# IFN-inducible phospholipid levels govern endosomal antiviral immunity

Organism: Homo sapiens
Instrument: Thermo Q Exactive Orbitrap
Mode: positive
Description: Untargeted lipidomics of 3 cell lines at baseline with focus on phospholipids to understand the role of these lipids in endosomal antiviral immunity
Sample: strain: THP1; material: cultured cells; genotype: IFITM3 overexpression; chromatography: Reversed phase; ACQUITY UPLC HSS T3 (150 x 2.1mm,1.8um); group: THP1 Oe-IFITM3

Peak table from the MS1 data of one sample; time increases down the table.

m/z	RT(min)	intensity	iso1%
216.1594	11.49	1.4e4	-
911.6668	11.49	1.4e4	-
767.5346	11.49	1.4e4	-
187.1440	11.49	1.2e4	-
282.2788	11.49	1.1e4	-
728.6036	11.49	1.0e4	-
247.0940	11.49	1.0e4	-
172.1695	11.49	9.5e3	-
884.7542	11.50	9.3e4	60
628.5870	11.50	4.1e4	46
708.7217	11.50	3.8e4	-
143.1453	11.50	3.3e4	-
127.1274	11.50	3.3e4	-
971.7233	11.50	2.4e4	-
714.5872	11.50	1.8e4	-
1032.8651	11.50	1.7e4	93
850.7841	11.50	1.6e4	-
876.7998	11.50	1.5e4	-
299.2581	11.50	1.5e4	-
1110.8418	11.50	1.2e4	-
285.2424	11.50	1.1e4	-
383.3306	11.52	1.5e5	29
894.7521	11.52	7.0e4	52
917.7637	11.52	1.5e4	-
953.7136	11.52	1.3e4	-
850.6988	11.53	4.7e4	-
797.6616	11.53	3.4e4	46
1153.8915	11.53	3.3e4	-
399.3260	11.53	2.0e4	-
310.3101	11.53	1.7e4	-
700.5713	11.53	1.4e4	-
141.1202	11.53	1.4e4	-
925.7823	11.53	1.2e4	-
718.5735	11.53	1.1e4	-
166.1590	11.53	1.1e4	-
963.8264	11.53	1.0e4	-
180.1746	11.53	1.0e4	-
844.7377	11.55	2.5e5	61
754.6912	11.55	2.3e5	51
920.7696	11.55	5.0e4	64
550.6282	11.55	3.2e4	43
640.6237	11.55	3.1e4	50
226.1801	11.55	2.6e4	-
875.7120	11.55	2.1e4	64
823.6782	11.55	2.1e4	-
427.3781	11.55	1.5e4	-
750.5588	11.55	1.0e4	-
131.0816	11.55	1.0e4	-
780.7066	11.55	2.7e5	53
870.7539	11.55	2.6e5	57
367.3358	11.55	1.3e5	32
226.2165	11.55	2.8e4	-
785.6621	11.55	1.4e4	-
162.1487	11.55	1.4e4	-
586.5403	11.55	1.1e4	-
207.1380	11.55	9.9e3	-
1111.8442	11.55	9.9e3	-
896.7678	11.58	2.0e5	70
157.1609	11.58	4.8e4	-
752.7117	11.58	4.6e4	-
726.6959	11.58	2.8e4	-
946.7843	11.58	2.0e4	88
811.6785	11.58	1.8e4	-
1225.9314	11.58	1.5e4	-
152.1070	11.58	1.4e4	-
806.7223	11.58	2.7e5	60
863.6900	11.58	2.1e5	66
921.7416	11.58	1.0e5	67
885.6721	11.58	8.5e4	69
197.0808	11.58	6.4e4	-
901.6467	11.58	3.3e4	-
1266.9757	11.58	1.8e4	95
939.7975	11.58	1.4e4	-
832.7380	11.61	1.5e5	55
858.7546	11.61	9.2e4	60
1092.9222	11.61	3.2e4	-
642.6026	11.61	2.9e4	-
370.2951	11.61	9.5e3	-
215.1754	11.61	1.5e5	-
884.7697	11.61	5.8e4	-
212.2008	11.61	5.2e4	-
799.6773	11.61	4.8e4	-
912.7858	11.61	3.6e4	-
495.4403	11.61	2.9e4	-
773.6624	11.61	2.8e4	-
145.1335	11.61	2.5e4	-
183.1789	11.61	2.1e4	-
521.4560	11.61	1.9e4	-
288.2532	11.61	1.6e4	-
655.6426	11.61	1.6e4	-
546.9554	11.61	1.6e4	-
530.9815	11.61	1.5e4	-
360.2436	11.61	1.2e4	-
170.1479	11.61	1.2e4	-
141.1025	11.61	1.1e4	-
705.5824	11.64	3.1e4	-
433.3311	11.64	1.9e4	-
736.7529	11.64	1.8e4	-
280.1622	11.64	1.6e4	-
227.1751	11.64	1.6e4	-
139.1310	11.64	1.5e4	-
186.1488	11.64	1.5e4	-
878.8154	11.64	1.3e4	-
171.1571	11.64	1.8e5	-
922.7849	11.64	1.4e5	68
683.5999	11.64	1.2e5	-
851.7068	11.64	6.3e4	42
825.6932	11.64	5.3e4	46
741.6514	11.64	4.1e4	-
867.6830	11.64	3.3e4	-
841.6669	11.64	3.2e4	47
185.1728	11.64	2.4e4	-
227.2117	11.64	1.8e4	-
1226.9298	11.64	1.3e4	-
937.7973	11.64	1.2e4	-
225.2323	11.64	1.2e4	-
282.2788	11.64	1.1e4	-
629.5540	11.64	1.0e4	-
913.7976	11.66	6.3e4	-
141.1329	11.66	6.1e4	-
877.7249	11.66	4.7e4	59
201.1597	11.66	4.4e4	-
169.1625	11.66	3.0e4	-
210.1965	11.66	2.5e4	-
893.6987	11.66	2.4e4	-
182.1652	11.66	2.2e4	-
267.1718	11.66	1.9e4	-
183.1774	11.66	1.9e4	-
170.1463	11.66	1.4e4	-
372.3191	11.66	9.5e3	-
903.7393	11.67	4.2e4	-
948.8005	11.67	4.1e4	70
939.8104	11.67	4.0e4	66
159.1127	11.67	3.2e4	-
910.7843	11.67	3.1e4	62
155.1627	11.67	2.9e4	-
656.6180	11.67	2.6e4	65
919.7153	11.67	1.8e4	75
509.4558	11.67	1.6e4	-
787.6757	11.67	1.6e4	-
154.1229	11.67	1.4e4	-
253.2160	11.67	1.2e4	-
189.1385	11.67	9.1e3	-
414.3210	11.70	1.8e4	-
839.7098	11.70	1.7e4	-
814.6944	11.70	1.1e4	-
924.7979	11.72	3.0e5	62
135.0838	11.72	2.2e5	-
886.7845	11.72	2.2e5	59
184.1696	11.72	2.0e5	-
138.1277	11.72	1.3e5	-
950.8156	11.72	1.1e5	65
224.2121	11.72	6.4e4	-
125.1075	11.72	4.3e4	-
173.1284	11.72	3.3e4	-
752.7117	11.72	2.7e4	-
409.3824	11.72	2.6e4	-
238.2276	11.72	2.6e4	-
668.6544	11.72	2.6e4	-
202.1801	11.72	2.5e4	-
235.2329	11.72	2.1e4	-
249.2480	11.72	1.9e4	-
126.0915	11.72	1.8e4	-
1224.9286	11.72	1.3e4	-
158.1175	11.72	1.1e4	-
207.1379	11.72	1.0e4	-
156.1514	11.73	8.0e4	-
133.0682	11.73	6.5e4	-
174.1124	11.73	5.9e4	-
912.8001	11.73	5.3e4	-
160.1331	11.73	5.0e4	-
196.1808	11.73	2.5e4	-
441.2608	11.73	2.1e4	-
670.6332	11.73	1.6e4	-
137.0796	11.73	1.3e4	-
270.2426	11.73	1.3e4	-
216.1958	11.73	1.1e4	-
266.2112	11.73	1.1e4	-
172.1695	11.73	1.1e4	-
155.1479	11.75	6.5e4	-
549.4870	11.75	6.4e4	38
869.6984	11.75	6.1e4	53
131.1179	11.75	5.7e4	-
523.4715	11.75	4.7e4	-
827.7088	11.75	4.4e4	66
313.1431	11.75	1.5e4	-
531.4404	11.75	1.4e4	-
366.9753	11.75	1.4e4	-
503.3770	11.75	1.4e4	-
562.9292	11.75	1.3e4	-
155.1673	11.75	1.0e4	-
263.2368	11.75	1.0e4	-
915.8126	11.76	1.9e5	59
941.8264	11.76	1.3e5	68
879.7399	11.76	1.1e5	55
853.7246	11.76	9.8e4	49
198.1852	11.76	9.7e4	-
157.1416	11.76	8.7e4	-
905.7550	11.76	8.2e4	56
575.5028	11.76	6.6e4	-
